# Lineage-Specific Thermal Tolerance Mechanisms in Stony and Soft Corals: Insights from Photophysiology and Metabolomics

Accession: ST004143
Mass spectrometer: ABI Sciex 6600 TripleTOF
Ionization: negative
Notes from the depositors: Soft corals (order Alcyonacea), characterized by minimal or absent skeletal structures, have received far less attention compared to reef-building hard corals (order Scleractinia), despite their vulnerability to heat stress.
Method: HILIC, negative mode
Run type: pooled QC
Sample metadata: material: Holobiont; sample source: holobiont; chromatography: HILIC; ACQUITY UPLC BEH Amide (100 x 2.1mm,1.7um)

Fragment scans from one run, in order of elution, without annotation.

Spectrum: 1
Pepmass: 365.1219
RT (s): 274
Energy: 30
#mass/charge	Abundance
59.012	66.0
149.107	39.3
177.010	100.0
189.101	73.8
258.111	69.0

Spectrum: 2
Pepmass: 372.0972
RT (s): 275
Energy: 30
#mass/charge	Abundance
41.999	4.4
59.013	23.7
212.071	100.0

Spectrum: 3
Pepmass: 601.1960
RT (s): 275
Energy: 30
#mass/charge	Abundance
163.063	6.8
437.123	55.4
556.989	100.0
557.023	37.5
601.201	97.4

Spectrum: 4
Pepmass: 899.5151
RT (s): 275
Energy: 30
#mass/charge	Abundance
839.357	3.1
839.406	10.0
899.524	100.0

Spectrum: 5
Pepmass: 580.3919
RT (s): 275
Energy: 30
#mass/charge	Abundance
476.127	5.7
527.415	4.0
553.384	25.3
580.390	100.0

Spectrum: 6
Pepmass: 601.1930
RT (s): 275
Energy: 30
#mass/charge	Abundance
59.012	1.8
61.988	6.2
129.018	2.6
147.027	3.9
219.082	4.7
407.115	12.8
438.947	10.0
526.288	7.3
556.964	7.5
556.991	35.1
601.197	100.0

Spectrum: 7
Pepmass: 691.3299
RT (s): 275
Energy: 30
#mass/charge	Abundance
141.024	3.3
217.002	4.0
375.001	4.3
528.288	3.8
590.299	10.7
647.301	82.6
647.354	2.0
691.327	100.0

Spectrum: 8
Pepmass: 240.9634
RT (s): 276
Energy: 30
#mass/charge	Abundance
59.015	33.1
114.978	100.0
115.025	23.1
158.960	54.2

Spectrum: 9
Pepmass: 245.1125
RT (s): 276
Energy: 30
#mass/charge	Abundance
42.000	100.0
45.033	75.3

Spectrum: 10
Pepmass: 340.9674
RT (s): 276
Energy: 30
#mass/charge	Abundance
59.013	20.9
217.010	100.0

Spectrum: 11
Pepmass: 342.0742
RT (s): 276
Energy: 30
#mass/charge	Abundance
57.975	100.0

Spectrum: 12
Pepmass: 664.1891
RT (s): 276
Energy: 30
#mass/charge	Abundance
61.992	100.0

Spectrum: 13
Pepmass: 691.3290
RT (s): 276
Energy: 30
#mass/charge	Abundance
590.257	17.2
590.278	3.8
647.273	8.0
647.308	94.0
691.331	100.0

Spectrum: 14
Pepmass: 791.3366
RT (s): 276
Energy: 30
#mass/charge	Abundance
791.338	100.0
791.364	20.2

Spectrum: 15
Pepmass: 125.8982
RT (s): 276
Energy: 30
#mass/charge	Abundance
41.999	100.0
61.988	84.0
63.993	34.2

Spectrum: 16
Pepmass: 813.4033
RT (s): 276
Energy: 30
#mass/charge	Abundance
148.042	6.7
559.183	3.8
559.206	20.7
813.407	100.0

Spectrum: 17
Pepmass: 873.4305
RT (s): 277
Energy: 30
#mass/charge	Abundance
130.092	2.6
559.164	4.1
559.189	16.0
577.171	2.8
813.412	100.0

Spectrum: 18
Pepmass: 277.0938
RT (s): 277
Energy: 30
#mass/charge	Abundance
94.029	93.8
107.060	35.7
117.023	29.9
119.005	30.1
188.079	37.9
188.930	28.5
188.947	28.5
196.899	29.1
206.092	29.7
216.942	30.5
216.972	61.0
240.975	64.3
258.923	100.0
258.963	66.7

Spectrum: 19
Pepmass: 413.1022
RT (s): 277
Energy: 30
#mass/charge	Abundance
59.016	3.1
61.988	100.0
254.948	6.4

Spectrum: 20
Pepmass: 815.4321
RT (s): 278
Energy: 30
#mass/charge	Abundance
415.142	5.2
559.183	77.9
577.196	13.3
653.367	2.0
815.435	100.0

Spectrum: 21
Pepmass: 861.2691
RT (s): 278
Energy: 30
#mass/charge	Abundance
730.169	5.1
730.210	100.0
801.428	5.3
843.246	2.7
861.257	2.8

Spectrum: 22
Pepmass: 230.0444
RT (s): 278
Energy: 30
#mass/charge	Abundance
42.000	20.5
46.997	14.5
59.014	63.3
84.936	9.7
99.021	42.0
100.035	10.5
111.056	100.0
133.013	60.8
141.005	50.1

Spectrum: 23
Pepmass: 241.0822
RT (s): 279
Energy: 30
#mass/charge	Abundance
41.997	25.7
59.013	79.2
98.992	15.8
99.952	23.8
101.030	15.9
114.971	68.0
141.000	9.4
158.958	100.0

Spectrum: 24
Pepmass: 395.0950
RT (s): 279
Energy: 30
#mass/charge	Abundance
59.014	18.3
61.989	100.0
237.045	7.7
274.936	64.5
292.938	19.3
334.963	9.2

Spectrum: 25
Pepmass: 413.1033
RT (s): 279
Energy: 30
#mass/charge	Abundance
61.988	100.0

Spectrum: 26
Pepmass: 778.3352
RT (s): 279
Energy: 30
#mass/charge	Abundance
675.275	29.6
675.317	26.7
687.314	23.9
705.324	100.0
778.335	79.6

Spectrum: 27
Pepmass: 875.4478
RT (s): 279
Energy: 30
#mass/charge	Abundance
559.187	13.0
577.203	3.6
815.430	100.0
875.440	8.8

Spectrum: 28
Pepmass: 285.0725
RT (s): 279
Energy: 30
#mass/charge	Abundance
41.999	7.2
57.996	28.3
59.014	100.0
61.987	17.6
159.035	46.9
186.035	20.3
186.046	50.7
198.994	83.9

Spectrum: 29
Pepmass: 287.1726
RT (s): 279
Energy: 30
#mass/charge	Abundance
41.015	76.3
85.065	29.3
129.113	54.1
131.085	100.0
201.167	45.0
245.139	49.7

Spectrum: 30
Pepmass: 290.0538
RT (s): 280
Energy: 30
#mass/charge	Abundance
46.996	100.0
59.012	24.9
61.990	63.8
148.045	59.2
226.051	48.7
